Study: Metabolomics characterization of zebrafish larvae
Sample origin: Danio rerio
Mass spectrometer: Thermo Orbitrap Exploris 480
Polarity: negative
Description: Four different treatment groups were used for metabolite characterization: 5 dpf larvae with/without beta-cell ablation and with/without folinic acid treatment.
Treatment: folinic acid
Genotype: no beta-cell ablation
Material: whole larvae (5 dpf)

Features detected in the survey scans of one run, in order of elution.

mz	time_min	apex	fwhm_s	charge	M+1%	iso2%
407.070	4.76	9.4e4	3	-	-	-
133.060	4.76	9.3e4	5	-	-	-
237.055	4.76	8.7e4	14	-	-	-
234.079	4.76	8.2e4	5	-	-	-
200.998	4.76	8.2e4	18	-	-	-
282.252	4.76	8.1e4	31	-	-	-
269.106	4.76	8.1e4	10	-	-	-
303.053	4.76	7.0e4	4	-	-	-
309.171	4.76	6.2e4	3	-	-	-
287.036	4.76	5.6e4	3	-	-	-
226.982	4.76	5.5e4	19	-	-	-
290.945	4.76	5.3e4	18	-	-	-
79.030	4.78	4.3e5	6	1	7	-
103.015	4.80	8.6e4	7	-	-	-
237.025	4.80	7.9e4	34	-	-	-
295.031	4.80	6.2e4	29	-	-	-
111.009	4.81	5.3e5	30	-	-	-
112.988	4.81	4.6e5	31	-	-	-
191.020	4.81	4.1e5	40	-	-	-
234.026	4.81	3.1e5	23	-	-	-
109.041	4.81	3.0e5	41	-	-	-
391.032	4.81	2.7e5	4	-	-	-
71.014	4.81	2.0e5	27	-	-	-
103.004	4.81	1.7e5	41	-	-	-
145.014	4.81	1.7e5	25	-	-	-
232.925	4.81	1.5e5	3	-	-	-
218.963	4.81	9.7e4	3	-	-	-
217.017	4.81	8.4e4	7	-	-	-
83.014	4.81	8.2e4	18	-	-	-
294.056	4.81	5.4e4	6	-	-	-
174.013	4.83	7.1e4	27	-	-	-
481.246	4.86	5.3e4	20	2	52	-
116.929	4.88	4.2e5	12	-	-	-
150.067	4.88	4.1e5	14	-	-	-
95.025	4.88	2.8e5	14	-	-	-
343.098	4.88	1.0e5	12	-	-	-
103.015	4.88	9.5e4	8	-	-	-
219.015	4.88	9.4e4	26	-	-	-
251.059	4.89	2.7e5	78	-	-	-
786.508	4.89	2.4e5	25	-	-	-
349.098	4.89	1.9e5	29	-	-	-
133.060	4.89	1.4e5	11	-	-	-
165.023	4.89	1.3e5	41	-	-	-
127.001	4.89	8.6e4	34	-	-	-
871.560	4.90	3.5e5	27	1	55	-
281.249	4.90	3.4e5	42	-	-	-
874.560	4.90	1.8e5	27	-	-	-
295.067	4.90	1.3e5	30	-	-	-
762.577	4.90	1.1e5	18	1	38	-
149.064	4.90	1.0e5	18	-	-	-
263.140	4.90	7.5e4	13	-	-	-
888.576	4.90	7.3e4	18	1	53	-
765.576	4.90	7.3e4	8	-	-	-
837.525	4.90	7.1e4	30	-	-	-
293.151	4.90	6.4e4	17	-	-	-
278.090	4.92	4.2e5	24	1	12	-
172.098	4.92	2.7e5	17	1	10	-
106.078	4.92	7.0e4	10	-	-	-
172.958	4.93	4.2e5	3	-	-	-
391.033	4.93	2.1e5	3	-	-	-
194.906	4.93	1.6e5	3	-	-	-
232.925	4.93	1.6e5	3	-	-	-
164.035	4.93	8.9e4	15	-	-	-
196.994	4.93	8.0e4	3	-	-	-
154.947	4.93	6.5e4	3	-	-	-
83.014	4.93	5.5e4	16	-	-	-
325.064	4.93	5.3e4	14	-	-	-
93.021	4.96	1.2e5	12	-	-	-
323.062	4.96	1.1e5	14	-	-	-
202.066	4.96	5.4e4	26	-	-	-
116.929	4.97	4.7e5	10	-	-	-
171.066	4.97	3.8e5	23	-	-	-
79.030	4.98	4.9e5	21	-	-	-
95.025	4.98	2.6e5	4	-	-	-
117.028	4.98	1.3e5	16	-	-	-
155.010	4.98	9.4e4	11	-	-	-
354.048	4.98	9.4e4	13	-	-	-
135.042	5.02	6.7e4	10	-	-	-
112.015	5.02	6.1e4	26	-	-	-
99.009	5.04	5.8e5	5	-	-	-
162.021	5.04	5.0e5	14	-	-	-
161.017	5.04	7.7e4	10	-	-	-
324.060	5.05	4.9e5	29	-	-	-
787.511	5.05	1.3e5	25	-	-	-
875.562	5.05	8.9e4	26	-	-	-
257.206	5.05	8.8e4	16	-	-	-
600.389	5.05	5.9e4	14	-	-	-
103.015	5.06	1.0e5	4	-	-	-
88.004	5.09	4.1e5	27	-	-	-
103.015	5.12	9.2e4	4	-	-	-
158.046	5.12	5.4e4	49	-	-	-
88.004	5.13	3.9e5	10	-	-	-
99.009	5.16	4.9e5	12	-	-	-
116.929	5.16	4.3e5	4	-	-	-
134.047	5.16	4.0e5	19	1	5	-
143.046	5.16	9.2e4	16	-	-	-
202.091	5.16	6.0e4	18	-	-	-
220.065	5.17	6.5e4	27	-	-	-
232.925	5.20	1.5e5	3	-	-	-
103.004	5.20	1.2e5	19	-	-	-
94.005	5.20	9.2e4	118	-	-	-
291.099	5.20	6.8e4	23	-	-	-
200.019	5.20	5.6e4	15	-	-	-
103.015	5.21	9.6e4	5	-	-	-
227.104	5.21	8.7e4	14	-	-	-
99.030	5.22	1.3e5	18	-	-	-
293.052	5.22	9.4e4	14	-	-	-
192.990	5.22	7.7e4	14	-	-	-
302.057	5.22	5.5e4	8	-	-	-
116.929	5.24	4.0e5	3	-	-	-
245.114	5.24	5.8e4	19	-	-	-
171.008	5.26	2.1e5	14	-	-	-
143.039	5.26	1.4e5	14	-	-	-
107.054	5.26	1.3e5	14	-	-	-
173.005	5.26	9.9e4	19	-	-	-
180.013	5.26	8.5e4	12	-	-	-
89.024	5.32	3.1e5	5	-	-	-
204.022	5.32	5.8e4	21	-	-	-
95.025	5.33	2.1e5	3	-	-	-
99.009	5.34	3.5e5	5	-	-	-
178.072	5.34	1.9e5	17	-	-	-
136.028	5.34	1.0e5	18	-	-	-
143.033	5.35	4.6e5	19	-	-	-
235.046	5.35	2.8e5	37	-	-	-
220.084	5.35	2.5e5	31	-	-	-
296.090	5.35	2.0e5	19	-	-	-
330.061	5.35	1.8e5	12	1	13	33
252.063	5.35	1.1e5	14	-	-	-
180.034	5.35	1.1e5	14	-	-	-
352.043	5.35	1.0e5	10	-	-	-
314.208	5.35	9.6e4	15	-	-	-
294.063	5.35	9.1e4	10	-	-	-
230.065	5.35	6.3e4	22	-	-	-
357.080	5.35	6.2e4	8	-	-	-
147.030	5.35	6.0e4	20	-	-	-
452.105	5.35	6.0e4	9	-	-	-
362.072	5.35	5.9e4	12	-	-	-
79.030	5.36	5.5e5	16	-	-	-
141.989	5.36	9.6e4	12	-	-	-
748.568	5.36	9.5e4	21	-	-	-
171.043	5.36	6.2e4	16	-	-	-
182.075	5.36	5.6e4	15	-	-	-
181.072	5.37	6.9e4	24	-	-	-
113.989	5.37	5.4e4	12	-	-	-
88.004	5.39	2.8e5	5	-	-	-
254.087	5.41	4.6e5	19	-	-	-
589.176	5.41	3.5e5	7	1	26	-
825.547	5.41	2.5e5	26	-	-	-
529.155	5.41	2.5e5	3	1	20	-
73.030	5.41	1.7e5	14	-	-	-
261.128	5.41	1.6e5	13	-	-	-
279.039	5.41	1.2e5	15	-	-	-
394.099	5.41	1.2e5	12	-	-	-
216.053	5.41	1.1e5	3	-	-	-
422.114	5.41	9.6e4	14	-	-	-
279.233	5.41	7.7e4	14	-	-	-
553.152	5.41	7.6e4	18	-	-	-
480.120	5.41	5.4e4	11	-	-	-
239.078	5.41	5.4e4	18	-	-	-
749.572	5.41	5.4e4	7	-	-	-
253.083	5.42	7.1e4	14	-	-	-
89.007	5.43	2.0e5	17	-	-	-
744.566	5.44	2.7e5	38	1	47	-
297.059	5.44	1.5e5	18	-	-	-
290.063	5.44	1.2e5	18	-	-	-
270.040	5.44	9.9e4	8	-	-	-
305.070	5.45	9.4e4	12	-	-	-
215.073	5.45	7.3e4	12	-	-	-
88.004	5.46	3.6e5	5	-	-	-
120.032	5.46	2.7e5	5	-	-	-
838.560	5.46	1.2e5	31	1	65	-
135.042	5.46	8.7e4	3	-	-	-
761.581	5.47	8.4e4	18	-	-	-
218.068	5.47	7.8e4	11	-	-	-
234.048	5.47	7.8e4	17	-	-	-
495.147	5.50	1.5e5	10	-	-	-
469.134	5.50	1.5e5	14	-	-	-
201.058	5.50	1.4e5	16	-	-	-
747.566	5.50	1.3e5	24	-	-	-
826.553	5.50	8.0e4	39	-	-	-
420.098	5.52	6.8e4	24	-	-	-
236.175	5.52	6.4e4	15	-	-	-
286.127	5.53	9.5e4	20	-	-	-
141.019	5.53	9.3e4	5	-	-	-
236.050	5.53	7.6e4	17	-	-	-
115.021	5.53	6.7e4	18	-	-	-
235.987	5.53	6.6e4	6	-	-	-
191.045	5.53	6.0e4	21	-	-	-
243.062	5.54	3.7e5	20	-	-	-
236.063	5.54	3.5e5	26	-	-	-
281.051	5.54	2.2e5	22	-	-	-
236.099	5.54	1.6e5	24	-	-	-
348.092	5.54	1.3e5	16	-	-	-
263.041	5.54	8.2e4	10	-	-	-
161.009	5.54	5.8e4	7	-	-	-
362.108	5.54	5.4e4	16	-	-	-
307.067	5.55	1.2e5	17	-	-	-
106.986	5.55	5.7e4	16	-	-	-
289.068	5.55	5.4e4	16	-	-	-
264.074	5.56	1.9e5	26	-	-	-
80.002	5.56	1.5e5	14	-	-	-
192.053	5.56	1.4e5	19	-	-	-
103.015	5.56	1.1e5	21	-	-	-
457.134	5.56	8.2e4	16	-	-	-
471.149	5.58	5.5e5	20	1	22	-
272.056	5.58	4.0e5	28	-	-	-
187.042	5.58	3.4e5	13	-	-	-
235.060	5.58	2.1e5	25	-	-	-
274.053	5.58	1.4e5	25	-	-	-
190.052	5.58	1.3e5	14	-	-	-
252.074	5.58	1.0e5	27	-	-	-
410.096	5.58	9.4e4	16	-	-	-
186.046	5.58	8.8e4	7	-	-	-
284.061	5.58	6.0e4	21	-	-	-
300.092	5.58	5.8e4	20	-	-	-
344.118	5.58	5.8e4	15	-	-	-
88.004	5.59	4.0e5	7	-	-	-
116.929	5.59	3.7e5	16	-	-	-
299.075	5.59	1.3e5	24	-	-	-
289.038	5.59	1.1e5	5	-	-	-
194.906	5.59	6.6e4	8	-	-	-
227.059	5.59	5.5e4	14	-	-	-
189.056	5.59	5.3e4	7	-	-	-
141.019	5.61	8.1e4	9	-	-	-
236.091	5.62	3.4e5	28	-	-	-
326.111	5.62	2.0e5	16	-	-	-
236.104	5.62	1.0e5	14	-	-	-
318.082	5.62	6.2e4	26	-	-	-
410.133	5.62	5.9e4	17	-	-	-
88.004	5.64	4.2e5	5	-	-	-
300.193	5.64	1.4e5	24	-	-	-
736.492	5.64	1.2e5	36	1	46	-
400.132	5.64	1.2e5	20	-	-	-
79.030	5.67	4.6e5	6	-	-	-
822.548	5.68	4.3e5	31	1	47	72
797.545	5.68	1.0e5	18	1	55	-
421.111	5.68	9.0e4	6	-	-	-
334.056	5.68	6.0e4	7	-	-	-
294.180	5.68	5.7e4	12	-	-	-
327.114	5.68	5.2e4	17	-	-	-
91.031	5.69	1.0e5	16	-	-	-
112.052	5.69	8.5e4	18	-	-	-
79.030	5.70	3.1e5	2	-	-	-
109.041	5.70	2.2e5	60	-	-	-
119.035	5.70	1.1e5	7	-	-	-
138.067	5.70	6.0e4	18	-	-	-
104.025	5.71	4.8e5	69	-	-	-
102.010	5.71	3.2e5	39	-	-	-
120.020	5.71	8.2e4	10	-	-	-
95.025	5.72	3.0e5	27	-	-	-
423.138	5.77	6.1e4	4	-	-	-
116.929	5.78	3.6e5	7	-	-	-
164.058	5.78	2.8e5	28	-	-	-
304.067	5.78	2.5e5	27	-	-	-
397.116	5.78	1.2e5	13	-	-	-
388.112	5.78	1.1e5	9	-	-	-
172.044	5.78	1.0e5	24	-	-	-
293.151	5.78	9.6e4	18	-	-	-
152.023	5.78	6.8e4	16	-	-	-
94.013	5.80	8.6e4	7	-	-	-
172.958	5.81	4.2e5	4	-	-	-
232.925	5.81	2.1e5	3	-	-	-
194.906	5.81	1.1e5	5	-	-	-
196.994	5.81	1.0e5	3	-	-	-
201.027	5.81	8.7e4	3	-	-	-
177.041	5.81	6.7e4	11	-	-	-
218.963	5.81	6.1e4	14	-	-	-
159.028	5.82	3.6e5	15	-	-	-
256.095	5.82	1.4e5	12	-	-	-
163.039	5.82	1.3e5	28	-	-	-
159.034	5.82	1.1e5	15	-	-	-
325.092	5.82	7.2e4	16	-	-	-
297.244	5.82	7.0e4	106	-	-	-
253.050	5.82	6.3e4	16	-	-	-
116.929	5.83	4.3e5	20	-	-	-
198.019	5.83	9.1e4	30	-	-	-
95.025	5.85	2.4e5	5	-	-	-
265.100	5.85	9.5e4	17	-	-	-
91.031	5.85	6.3e4	3	-	-	-
146.035	5.86	5.3e4	63	-	-	-
184.019	5.87	1.5e5	13	1	16	-
214.996	5.87	1.3e5	33	-	-	-
208.077	5.87	1.0e5	8	-	-	-
303.130	5.87	8.2e4	12	-	-	-
103.015	5.89	1.0e5	9	-	-	-
864.575	5.90	2.1e5	33	1	59	28
90.028	5.90	2.0e5	5	-	-	-
140.010	5.90	6.7e4	20	-	-	-
91.031	5.90	5.7e4	8	-	-	-
746.580	5.90	5.4e4	18	-	-	-
782.582	5.91	8.9e4	11	1	38	-
746.513	5.91	6.7e4	35	1	63	-
97.004	5.92	9.4e4	18	-	-	-
158.040	5.94	1.7e5	18	1	18	-
236.043	5.96	1.4e5	12	-	-	-
248.060	5.96	7.9e4	43	-	-	-
873.576	6.00	1.1e5	34	-	-	-
202.091	6.00	5.2e4	4	-	-	-
79.030	6.04	5.3e5	26	-	-	-
762.508	6.05	5.2e5	41	-	-	-
848.564	6.05	4.7e5	45	1	32	-
114.031	6.05	1.2e5	17	-	-	-
225.024	6.05	9.7e4	13	-	-	-
720.497	6.05	5.9e4	29	-	-	-
799.559	6.05	5.5e4	24	-	-	-
144.036	6.06	3.2e5	3	-	-	-
788.523	6.06	7.3e4	29	-	-	-
313.239	6.06	6.4e4	21	-	-	-
256.988	6.06	5.5e4	12	-	-	-
158.034	6.06	5.4e4	16	-	-	-
103.015	6.08	8.6e4	5	-	-	-
91.004	6.08	7.1e4	29	-	-	-
130.051	6.09	1.1e5	11	-	-	-
182.997	6.09	7.2e4	6	-	-	-
109.986	6.11	1.4e5	66	-	-	-
840.530	6.11	5.5e4	20	-	-	-
243.124	6.12	7.5e4	8	-	-	-
193.014	6.12	6.0e4	18	-	-	-
171.027	6.12	5.5e4	8	-	-	-
112.986	6.13	3.7e5	17	-	-	-
251.059	6.13	3.5e5	29	-	-	-
274.112	6.13	2.5e5	8	1	19	-
141.020	6.13	9.4e4	35	-	-	-
255.009	6.13	9.3e4	11	-	-	-
231.087	6.13	9.2e4	7	-	-	-
266.015	6.13	6.8e4	12	-	-	-
241.030	6.13	5.7e4	18	-	-	-
238.996	6.14	4.8e5	11	1	7	27
99.009	6.14	3.0e5	51	-	-	-
253.012	6.14	2.6e5	11	-	-	-
271.023	6.14	1.4e5	11	-	-	-
280.031	6.14	6.7e4	16	-	-	-
159.939	6.14	6.3e4	23	-	-	-
229.156	6.15	5.4e5	12	-	-	-
850.560	6.15	4.7e5	31	1	62	18
139.985	6.15	2.6e5	8	-	-	-
254.991	6.15	1.6e5	12	-	-	-
222.100	6.15	1.6e5	14	-	-	-
210.044	6.15	1.4e5	3	-	-	-
741.902	6.15	6.8e4	3	2	107	-
330.084	6.15	6.2e4	4	-	-	-
292.086	6.15	6.0e4	4	-	-	-
876.576	6.15	5.7e4	27	1	63	-
359.125	6.15	5.3e4	3	-	-	-
140.986	6.16	3.4e5	80	-	-	-
158.082	6.16	2.1e5	5	-	-	-
229.108	6.16	1.6e5	7	-	-	-
237.044	6.16	7.9e4	3	-	-	-
100.934	6.16	6.4e4	20	-	-	-
231.124	6.16	6.2e4	7	-	-	-
537.234	6.17	3.0e5	4	1	32	-
296.100	6.17	2.8e5	5	-	-	-
763.511	6.17	2.4e5	40	1	29	-
539.250	6.17	2.1e5	5	1	27	-
212.050	6.17	1.5e5	5	-	-	-
165.023	6.17	1.2e5	82	-	-	-
263.104	6.17	7.1e4	4	-	-	-
326.074	6.19	5.3e5	5	1	14	-
264.107	6.19	5.0e5	4	-	-	-
168.060	6.19	5.0e5	5	1	9	-
281.099	6.19	2.6e5	5	-	-	-
244.100	6.19	2.4e5	4	-	-	-
176.039	6.19	2.2e5	16	-	-	-
201.088	6.19	1.8e5	5	-	-	-
266.104	6.19	1.5e5	4	-	-	-
321.109	6.19	1.4e5	5	-	-	-
353.162	6.19	1.4e5	3	-	-	-
328.152	6.19	1.3e5	5	-	-	-
300.040	6.19	1.1e5	5	-	-	-
392.120	6.19	1.0e5	3	-	-	-
322.077	6.19	9.1e4	5	-	-	-
92.048	6.19	9.0e4	4	-	-	-
211.109	6.19	8.3e4	4	-	-	-
291.126	6.19	7.5e4	4	-	-	-
381.153	6.19	6.8e4	3	-	-	-
205.035	6.20	4.2e5	7	1	9	-
215.997	6.20	4.0e5	4	-	-	-
134.895	6.20	3.5e5	7	-	-	-
226.124	6.20	3.4e5	4	-	-	-
88.040	6.20	2.5e5	4	-	-	-
221.067	6.20	2.5e5	6	-	-	-
446.238	6.20	2.2e5	3	-	-	-
404.138	6.20	2.0e5	4	-	-	-
212.023	6.20	1.9e5	3	-	-	-
457.269	6.20	1.9e5	3	-	-	-
219.101	6.20	1.6e5	4	-	-	-
180.082	6.20	1.5e5	7	-	-	-
328.056	6.20	1.5e5	4	-	-	-
146.082	6.20	1.4e5	4	-	-	-
230.135	6.20	1.3e5	5	-	-	-
627.374	6.20	1.3e5	3	-	-	-
364.117	6.20	1.2e5	4	-	-	-
385.070	6.20	1.2e5	3	-	-	-
150.994	6.20	1.1e5	3	-	-	-
410.131	6.20	9.6e4	3	-	-	-
276.091	6.20	9.3e4	4	-	-	-
404.120	6.20	8.7e4	3	-	-	-
339.166	6.20	7.9e4	4	-	-	-
153.099	6.20	7.7e4	4	-	-	-
266.009	6.20	7.6e4	3	-	-	-
